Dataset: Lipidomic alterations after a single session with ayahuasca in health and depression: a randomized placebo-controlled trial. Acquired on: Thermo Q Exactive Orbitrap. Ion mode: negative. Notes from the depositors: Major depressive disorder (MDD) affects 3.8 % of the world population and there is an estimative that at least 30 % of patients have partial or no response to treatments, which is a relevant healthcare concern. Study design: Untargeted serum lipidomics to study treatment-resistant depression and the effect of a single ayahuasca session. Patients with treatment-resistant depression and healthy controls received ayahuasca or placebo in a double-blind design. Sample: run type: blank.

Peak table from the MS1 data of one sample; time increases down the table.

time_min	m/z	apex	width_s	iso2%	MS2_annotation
8.81	580.3395	9.1e5	5	-
8.81	517.2655	6.3e5	6	-
8.81	509.3597	4.7e5	19	-
8.84	543.2851	2.6e6	67	-
8.91	465.3355	1.1e6	46	-
8.92	407.2829	4.8e5	21	-
8.97	693.2476	4.7e5	25	-
8.99	467.3066	1.9e7	69	-
8.99	465.5753	5.3e5	7	-
9.00	507.4781	5.4e5	26	-
9.02	465.2803	1.4e6	64	-
9.03	564.3444	1.5e6	5	-
9.05	603.2514	7.0e5	38	-
9.07	279.9181	8.3e5	8	-	C2F6NO4S2-
9.11	543.2298	8.2e5	36	-
9.11	585.3317	6.6e5	43	-
9.11	469.3116	6.5e5	12	-
9.11	697.3275	5.0e5	12	-
9.15	864.5769	2.5e6	25	18	PC 38:6, C46H80NO8P [M+CH3COO]-
9.19	279.9181	1.9e6	4	-
9.20	339.3269	4.7e5	28	-
9.25	509.3602	5.2e5	8	-
9.26	870.6242	6.9e5	39	-
9.27	775.6137	6.5e5	4	-
9.44	473.3846	8.6e5	5	-
9.71	146.9660	7.5e6	93	-
9.77	733.5503	8.5e5	21	-	C39H78N2O8P-
9.80	279.9181	1.1e6	3	-
9.88	167.9318	9.2e5	83	-
9.91	137.0275	5.0e5	7	-
9.94	615.3244	1.3e7	90	18
9.94	555.3033	2.6e6	93	-
9.94	669.2964	2.1e6	4	-
9.94	279.9180	1.5e6	4	-	C2F6NO4S2-
9.97	643.5554	7.7e5	9	32
9.98	840.5768	3.1e6	25	-
9.99	667.6002	2.7e6	15	12
9.99	670.5748	1.1e6	10	14
10.09	585.3295	1.6e6	7	20
10.09	549.5257	4.6e5	33	-
10.14	137.0275	4.9e5	11	-
10.16	279.9181	1.3e6	3	-
10.17	510.3292	2.0e6	42	-
10.20	507.3545	1.6e7	25	6
10.20	447.3338	4.9e5	15	-
10.21	483.3102	1.4e6	28	38
10.24	501.4165	7.1e5	5	-
10.30	317.0371	2.0e6	75	-
10.30	173.9575	8.8e5	46	-
10.30	377.0583	8.5e5	81	-
10.30	367.3583	7.4e5	22	-
10.30	355.0110	5.1e5	35	-
10.33	137.0275	5.5e5	11	-
10.34	279.9180	1.3e6	3	-
10.37	187.0099	5.6e5	99	-
10.38	801.2645	8.2e5	21	-
10.38	675.2918	6.4e5	41	-
10.38	768.3163	4.9e5	21	-
10.38	423.4212	4.6e5	17	-
10.39	997.8296	1.0e6	6	-
10.40	172.9580	8.4e6	48	-
10.40	310.9023	1.8e6	41	-
10.40	868.6083	8.9e5	31	-
10.40	137.0275	7.0e5	11	-
10.42	292.8918	2.0e6	41	-
10.42	965.8510	1.3e6	6	-
10.42	941.8065	6.8e5	5	50
10.42	370.8690	5.8e5	39	-
10.42	336.9645	5.2e5	38	-
10.43	765.2875	5.9e5	32	-
10.43	803.2630	5.9e5	19	-
10.43	968.8250	4.8e5	5	-
10.43	643.3559	4.6e5	27	-
10.44	232.9248	5.7e6	44	-
10.44	434.8615	7.7e5	34	-
10.44	288.9093	6.2e5	34	-
10.44	802.2655	5.2e5	23	-
10.44	293.8914	5.0e5	36	-
10.45	451.2922	6.8e6	44	-
10.45	270.9263	1.0e6	47	-
10.45	591.5729	8.9e5	14	-
10.45	392.9056	6.2e5	41	-
10.45	330.8928	6.0e5	41	-
10.45	465.3424	5.4e5	9	-
10.46	127.0014	2.9e6	50	-
10.46	220.9960	1.8e6	105	-
10.46	374.8947	1.5e6	44	-
10.46	759.5663	7.6e5	26	-
10.47	741.2981	9.6e5	25	-
10.47	366.9937	9.3e5	45	-
10.47	412.8957	7.9e5	40	-
10.47	743.2954	5.8e5	17	-
10.49	352.9293	2.2e6	52	13
10.49	658.3738	1.1e6	19	-
10.49	633.3274	8.5e5	15	-
10.49	615.2710	8.2e5	24	-
10.49	318.9957	6.2e5	38	-
10.49	174.9548	6.0e5	32	-
10.49	453.2890	5.8e5	31	-
10.49	537.3816	5.1e5	11	-
10.49	237.9929	4.7e5	45	-
10.50	523.3315	7.9e6	29	-
10.50	390.3127	1.2e6	71	-
10.50	525.3297	1.0e6	28	-
10.50	660.3466	8.3e5	19	32
10.50	597.3501	7.3e5	21	-
10.50	352.9487	5.5e5	35	-
10.50	521.2375	5.0e5	32	-
10.51	539.3457	1.4e7	27	5
10.51	477.3260	3.4e6	31	-
10.51	517.2993	5.8e5	10	-
10.51	155.9470	5.2e5	36	-
10.51	490.8735	4.7e5	38	-
10.52	468.3089	1.6e6	46	-
10.52	519.2405	1.3e6	31	-
10.52	358.9462	6.3e5	41	-
10.53	540.3218	1.5e7	41	13
10.53	513.3026	1.0e7	27	43
10.53	202.9876	4.3e6	120	-
10.53	154.9474	4.2e6	50	-
10.53	591.3184	2.4e6	27	-
10.53	452.2950	2.1e6	39	-
10.53	314.9281	1.9e6	49	-
10.53	657.3717	1.9e6	22	-
10.53	254.9488	1.7e6	40	-
10.53	286.9122	1.2e6	47	-
10.53	233.9244	9.2e5	41	-
10.53	218.9993	7.6e5	65	-
10.53	292.9462	6.6e5	35	-
10.53	234.9217	6.2e5	38	-
10.53	311.9018	5.9e5	26	-
10.53	360.9769	5.8e5	26	-
10.53	544.2872	5.4e5	29	-
10.54	537.3473	1.1e8	28	-
10.54	524.3337	3.1e6	29	-
10.54	142.0203	2.7e6	135	-
10.54	478.3278	1.4e6	28	-
10.54	547.3131	7.1e5	31	-
10.54	711.3046	4.8e5	26	-
10.56	441.2633	1.5e7	49	38
10.56	389.3096	5.0e6	126	-
10.56	414.8871	9.2e5	44	-
10.56	381.3740	7.1e5	16	-
10.56	723.2866	6.5e5	19	-
10.56	535.3862	5.9e5	24	-
10.56	561.2877	5.6e5	29	-
10.57	336.9099	6.6e5	41	-
10.57	543.2303	4.8e5	37	-
10.58	254.9612	1.6e6	49	-
10.58	543.2851	1.4e6	38	-
10.58	396.9311	1.1e6	49	-
10.58	566.3809	1.0e6	24	-
10.58	210.9318	8.2e5	42	-
10.58	483.2638	4.7e5	40	-
10.62	279.9181	2.3e6	4	-
10.62	474.8539	5.3e5	38	-
10.62	141.0227	5.2e5	74	-
10.63	747.3313	1.4e6	24	-
10.63	594.2791	6.5e5	18	-
10.63	611.3655	6.0e5	19	-
10.63	217.0140	5.4e5	112	-
10.63	568.3533	5.0e5	24	-
10.64	236.9924	2.5e6	60	-
10.64	691.3396	1.8e6	24	-
10.64	400.9988	7.2e5	54	-
10.64	551.3632	4.8e5	25	-
10.65	299.0063	1.2e7	137	-
10.65	519.2794	2.3e6	60	-
10.65	451.4524	5.3e5	14	-
10.65	581.4353	4.9e5	5	-
10.66	687.3643	1.1e7	21	25
10.66	663.3200	3.6e6	20	57
10.66	627.3426	3.1e6	21	31
10.66	605.4801	2.6e6	5	-
10.66	208.9348	1.9e6	49	-
10.66	741.3358	1.3e6	18	-
10.66	284.9907	1.1e6	49	-
10.66	673.3488	7.0e5	33	-
10.66	229.0382	5.6e5	130	-
10.66	250.9817	5.6e5	50	-
10.66	724.2879	5.0e5	16	-
10.66	216.9944	5.0e5	92	-
10.68	690.3384	4.0e6	22	-
10.68	215.0051	2.5e6	62	-
10.68	274.9719	1.2e6	48	-
10.68	217.0393	9.5e5	82	-
10.68	748.3327	9.2e5	21	-
10.68	228.0404	7.0e5	163	-
10.68	418.9134	6.5e5	41	-
10.68	725.2849	4.8e5	20	49
10.68	141.0112	4.7e5	45	-
10.69	232.9791	8.4e5	42	-
10.70	456.9958	1.8e6	100	-
10.70	390.9143	5.2e5	41	-
10.71	749.3307	7.4e5	19	-
10.72	633.6195	1.0e6	11	-
10.72	465.4677	5.5e5	16	-
10.74	463.0127	1.8e6	100	-
10.75	565.3785	2.4e6	29	-
10.75	434.9322	9.0e5	51	-
